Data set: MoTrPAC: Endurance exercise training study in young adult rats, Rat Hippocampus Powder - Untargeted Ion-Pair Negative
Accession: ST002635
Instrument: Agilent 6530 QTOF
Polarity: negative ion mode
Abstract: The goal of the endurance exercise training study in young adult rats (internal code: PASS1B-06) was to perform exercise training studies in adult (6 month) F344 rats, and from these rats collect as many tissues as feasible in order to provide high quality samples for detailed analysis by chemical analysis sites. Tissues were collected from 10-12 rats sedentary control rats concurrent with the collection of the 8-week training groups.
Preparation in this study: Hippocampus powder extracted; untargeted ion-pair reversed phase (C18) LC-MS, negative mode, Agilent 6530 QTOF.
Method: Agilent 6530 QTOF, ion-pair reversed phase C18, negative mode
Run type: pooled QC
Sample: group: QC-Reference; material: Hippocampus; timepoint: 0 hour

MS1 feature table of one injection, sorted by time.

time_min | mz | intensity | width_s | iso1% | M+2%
11.29 | 395.149 | 1.7e3 | 42 | - | -
11.31 | 116.928 | 1.9e3 | 15 | - | -
11.31 | 161.914 | 1.4e3 | 15 | - | -
11.31 | 209.004 | 1.2e3 | 9 | - | -
11.31 | 1093.158 | 9.0e2 | 7 | 83 | -
11.31 | 1137.117 | 7.9e2 | 7 | - | -
11.34 | 401.899 | 2.4e3 | 42 | - | -
11.34 | 401.339 | 8.1e2 | 11 | - | -
11.36 | 571.853 | 3.0e3 | 6 | - | -
11.36 | 1166.697 | 2.9e3 | 9 | - | -
11.36 | 486.877 | 2.2e3 | 9 | - | -
11.36 | 766.107 | 1.5e3 | 5 | - | -
11.36 | 953.040 | 9.6e2 | 10 | - | -
11.37 | 996.742 | 3.2e3 | 8 | - | -
11.37 | 656.832 | 3.0e3 | 7 | - | -
11.37 | 1038.018 | 1.2e3 | 11 | 29 | -
11.37 | 1122.996 | 1.0e3 | 8 | 53 | -
11.39 | 1075.701 | 1.0e3 | 9 | - | -
11.39 | 868.066 | 9.7e2 | 12 | - | -
11.39 | 650.817 | 8.3e2 | 8 | - | -
11.42 | 947.063 | 8.4e2 | 5 | - | -
11.49 | 399.323 | 3.1e3 | 10 | 35 | -
11.49 | 339.301 | 1.6e3 | 8 | - | -
11.49 | 808.119 | 9.3e2 | 5 | - | -
11.51 | 402.297 | 2.9e3 | 8 | 29 | -
11.51 | 226.995 | 1.7e3 | 15 | - | -
11.54 | 712.123 | 1.5e3 | 5 | - | -
11.54 | 797.102 | 1.1e3 | 7 | - | -
11.54 | 1052.033 | 1.0e3 | 5 | - | -
11.54 | 919.022 | 9.3e2 | 9 | 71 | -
11.56 | 882.080 | 1.5e3 | 8 | - | -
11.56 | 967.055 | 8.8e2 | 10 | - | -
11.57 | 387.025 | 1.1e3 | 9 | - | -
11.59 | 328.198 | 8.7e2 | 14 | - | -
11.66 | 168.989 | 3.4e3 | 6 | - | -
11.66 | 225.926 | 9.2e2 | 8 | - | -
11.66 | 343.261 | 9.0e2 | 8 | - | -
11.77 | 201.023 | 1.8e3 | 5 | - | -
11.79 | 357.313 | 1.7e3 | 11 | 40 | -
11.81 | 259.001 | 1.7e3 | 7 | - | -
11.82 | 485.334 | 2.3e3 | 6 | 17 | -
11.89 | 509.190 | 1.5e3 | 10 | - | -
11.91 | 244.985 | 2.5e3 | 10 | - | -
11.91 | 180.990 | 1.1e3 | 15 | - | -
11.91 | 307.985 | 8.2e2 | 5 | - | -
11.96 | 343.259 | 1.9e3 | 9 | - | -
11.97 | 276.992 | 1.5e3 | 9 | - | -
11.99 | 513.991 | 8.3e2 | 8 | - | -
12.01 | 943.999 | 1.9e3 | 7 | 103 | -
12.02 | 808.597 | 1.1e3 | 16 | - | -
12.02 | 953.038 | 9.5e2 | 29 | - | -
12.06 | 911.764 | 2.3e3 | 30 | - | -
12.07 | 357.312 | 1.9e3 | 7 | - | -
12.07 | 1166.697 | 1.8e3 | 31 | - | -
12.11 | 515.309 | 1.0e3 | 6 | - | -
12.12 | 472.004 | 2.4e3 | 7 | - | -
12.12 | 143.992 | 1.5e3 | 9 | - | -
12.12 | 141.017 | 1.1e3 | 11 | - | -
12.12 | 650.814 | 9.0e2 | 50 | - | -
12.12 | 675.022 | 8.6e2 | 10 | - | -
12.14 | 469.029 | 3.0e3 | 5 | - | -
12.14 | 100.934 | 2.3e3 | 11 | - | -
12.14 | 551.033 | 1.9e3 | 8 | - | -
12.14 | 387.027 | 1.7e3 | 14 | - | -
12.14 | 554.006 | 1.3e3 | 7 | - | -
12.14 | 474.976 | 1.2e3 | 9 | - | -
12.14 | 751.007 | 1.0e3 | 8 | - | -
12.14 | 513.995 | 1.0e3 | 16 | - | -
12.14 | 395.149 | 9.9e2 | 27 | - | -
12.14 | 836.149 | 9.4e2 | 8 | - | -
12.14 | 128.949 | 9.2e2 | 6 | - | -
12.14 | 595.997 | 8.4e2 | 11 | 56 | -
12.14 | 598.972 | 8.0e2 | 7 | - | -
12.16 | 587.004 | 2.5e3 | 15 | 22 | -
12.16 | 507.975 | 2.3e3 | 17 | - | -
12.16 | 422.998 | 1.8e3 | 21 | - | -
12.16 | 627.018 | 1.4e3 | 11 | - | -
12.16 | 305.024 | 1.1e3 | 8 | - | -
12.16 | 753.982 | 1.1e3 | 9 | - | -
12.16 | 593.020 | 9.8e2 | 16 | - | -
12.16 | 529.433 | 8.7e2 | 6 | - | -
12.16 | 674.956 | 8.4e2 | 24 | - | -
12.17 | 545.016 | 3.0e3 | 10 | - | -
12.17 | 621.004 | 2.3e3 | 9 | - | -
12.17 | 547.990 | 1.5e3 | 17 | - | -
12.17 | 671.980 | 1.3e3 | 11 | - | -
12.17 | 629.993 | 1.0e3 | 15 | - | -
12.17 | 647.010 | 9.3e2 | 13 | - | -
12.17 | 747.968 | 8.4e2 | 13 | - | -
12.17 | 259.002 | 7.9e2 | 11 | - | -
12.19 | 465.987 | 2.9e3 | 12 | - | -
12.19 | 425.972 | 1.9e3 | 8 | - | -
12.19 | 383.984 | 1.4e3 | 14 | - | -
12.19 | 669.009 | 1.4e3 | 12 | - | -
12.19 | 704.979 | 1.0e3 | 8 | - | -
12.19 | 711.996 | 8.5e2 | 17 | - | -
12.19 | 516.962 | 8.1e2 | 13 | - | -
12.21 | 580.989 | 2.1e3 | 9 | - | -
12.21 | 539.000 | 2.0e3 | 9 | - | -
12.21 | 541.974 | 1.5e3 | 7 | - | -
12.21 | 623.978 | 1.1e3 | 7 | - | -
12.21 | 550.965 | 9.9e2 | 17 | - | -
12.21 | 480.989 | 9.7e2 | 7 | - | -
12.21 | 468.962 | 8.1e2 | 11 | - | -
12.21 | 668.936 | 8.0e2 | 11 | - | -
12.22 | 381.010 | 2.5e3 | 13 | - | -
12.22 | 456.995 | 2.2e3 | 9 | - | -
12.22 | 374.993 | 1.4e3 | 9 | - | -
12.22 | 703.006 | 1.3e3 | 5 | - | -
12.22 | 299.005 | 1.1e3 | 10 | - | -
12.22 | 586.936 | 9.1e2 | 7 | - | -
12.22 | 556.977 | 9.0e2 | 20 | - | -
12.22 | 705.979 | 8.8e2 | 11 | - | -
12.22 | 218.985 | 8.6e2 | 7 | - | -
12.24 | 225.926 | 3.2e3 | 17 | - | -
12.24 | 217.003 | 1.9e3 | 14 | - | -
12.24 | 498.984 | 1.7e3 | 7 | - | -
12.24 | 310.904 | 1.5e3 | 7 | - | -
12.24 | 424.048 | 1.4e3 | 5 | - | -
12.24 | 501.959 | 1.4e3 | 9 | - | -
12.24 | 583.965 | 1.3e3 | 9 | - | -
12.24 | 665.964 | 1.1e3 | 11 | - | -
12.24 | 474.972 | 9.5e2 | 8 | - | -
12.24 | 280.157 | 8.9e2 | 18 | - | -
12.24 | 632.966 | 8.7e2 | 11 | - | -
12.24 | 459.969 | 8.4e2 | 11 | - | -
12.24 | 559.947 | 8.1e2 | 6 | - | -
12.26 | 662.989 | 1.3e3 | 12 | - | -
12.26 | 243.899 | 9.3e2 | 21 | - | -
12.27 | 505.002 | 2.3e3 | 19 | - | -
12.27 | 389.240 | 1.8e3 | 8 | - | -
12.27 | 589.978 | 1.7e3 | 19 | - | -
12.27 | 395.882 | 1.1e3 | 10 | - | -
12.27 | 471.933 | 8.9e2 | 13 | - | -
12.29 | 430.328 | 2.4e3 | 6 | - | -
12.29 | 380.281 | 1.2e3 | 6 | - | -
12.29 | 427.354 | 1.1e3 | 10 | - | -
12.29 | 63.994 | 9.0e2 | 33 | - | -
12.29 | 541.197 | 8.7e2 | 10 | - | -
12.31 | 276.993 | 1.4e3 | 10 | - | -
12.31 | 386.229 | 7.8e2 | 11 | - | -
12.32 | 262.977 | 1.3e3 | 8 | - | -
12.32 | 592.952 | 8.2e2 | 10 | - | -
12.34 | 527.182 | 8.5e2 | 7 | - | -
12.36 | 735.791 | 1.0e3 | 37 | - | -
12.36 | 480.985 | 8.3e2 | 8 | - | -
12.37 | 219.978 | 1.0e3 | 10 | - | -
12.39 | 565.837 | 8.6e2 | 30 | - | -
12.39 | 595.929 | 8.1e2 | 7 | - | -
12.40 | 1160.681 | 1.0e3 | 26 | - | -
12.40 | 510.949 | 1.0e3 | 18 | - | -
12.42 | 587.007 | 1.6e3 | 17 | - | -
12.42 | 480.991 | 9.1e2 | 11 | - | -
12.42 | 579.029 | 8.6e2 | 4 | - | -
12.44 | 580.997 | 8.3e2 | 11 | - | -
12.47 | 414.261 | 3.4e3 | 8 | 35 | -
12.47 | 924.125 | 2.1e3 | 6 | - | -
12.47 | 1009.102 | 1.2e3 | 9 | - | -
12.47 | 1094.082 | 8.9e2 | 8 | - | -
12.47 | 549.004 | 8.5e2 | 9 | - | -
12.49 | 1179.061 | 9.1e2 | 8 | - | -
12.49 | 595.022 | 7.9e2 | 9 | - | -
12.52 | 990.724 | 1.1e3 | 24 | - | -
12.54 | 593.033 | 1.2e3 | 13 | - | -
12.55 | 547.997 | 9.9e2 | 10 | - | -
12.57 | 294.983 | 1.5e3 | 5 | - | -
12.59 | 905.747 | 1.1e3 | 39 | - | -
12.59 | 589.029 | 7.8e2 | 7 | - | -
12.60 | 631.017 | 8.1e2 | 14 | - | -
12.62 | 820.770 | 1.2e3 | 32 | - | -
12.62 | 474.976 | 9.7e2 | 16 | - | -
12.62 | 641.045 | 9.3e2 | 6 | - | -
12.64 | 514.284 | 2.7e3 | 6 | - | -
12.64 | 679.032 | 8.8e2 | 8 | - | -
12.65 | 597.248 | 8.5e2 | 8 | - | -
12.65 | 352.245 | 8.2e2 | 18 | - | -
12.67 | 509.044 | 8.9e2 | 16 | - | -
12.67 | 735.030 | 8.3e2 | 16 | - | -
12.67 | 565.837 | 8.0e2 | 7 | - | -
12.69 | 701.027 | 9.2e2 | 7 | - | -
12.72 | 484.376 | 1.4e3 | 7 | - | -
12.72 | 751.039 | 1.1e3 | 16 | - | -
12.72 | 559.035 | 9.2e2 | 19 | - | -
12.72 | 763.050 | 9.2e2 | 9 | - | -
12.72 | 705.049 | 8.2e2 | 4 | - | -
12.72 | 1075.700 | 7.8e2 | 43 | - | -
12.74 | 577.031 | 1.2e3 | 19 | - | -
12.74 | 645.016 | 9.9e2 | 5 | - | -
12.74 | 517.028 | 8.4e2 | 15 | - | -
12.74 | 747.048 | 8.1e2 | 7 | - | -
12.75 | 713.041 | 9.2e2 | 5 | - | -
12.75 | 683.028 | 8.2e2 | 14 | - | -
12.75 | 569.047 | 8.0e2 | 5 | - | -
12.77 | 787.035 | 1.0e3 | 12 | - | -
12.77 | 636.028 | 8.5e2 | 7 | - | -
12.77 | 161.914 | 8.4e2 | 17 | - | -
12.79 | 697.040 | 1.3e3 | 12 | - | -
12.79 | 565.031 | 1.2e3 | 19 | - | -
12.79 | 681.024 | 1.1e3 | 11 | - | -
12.79 | 595.999 | 1.0e3 | 16 | - | -
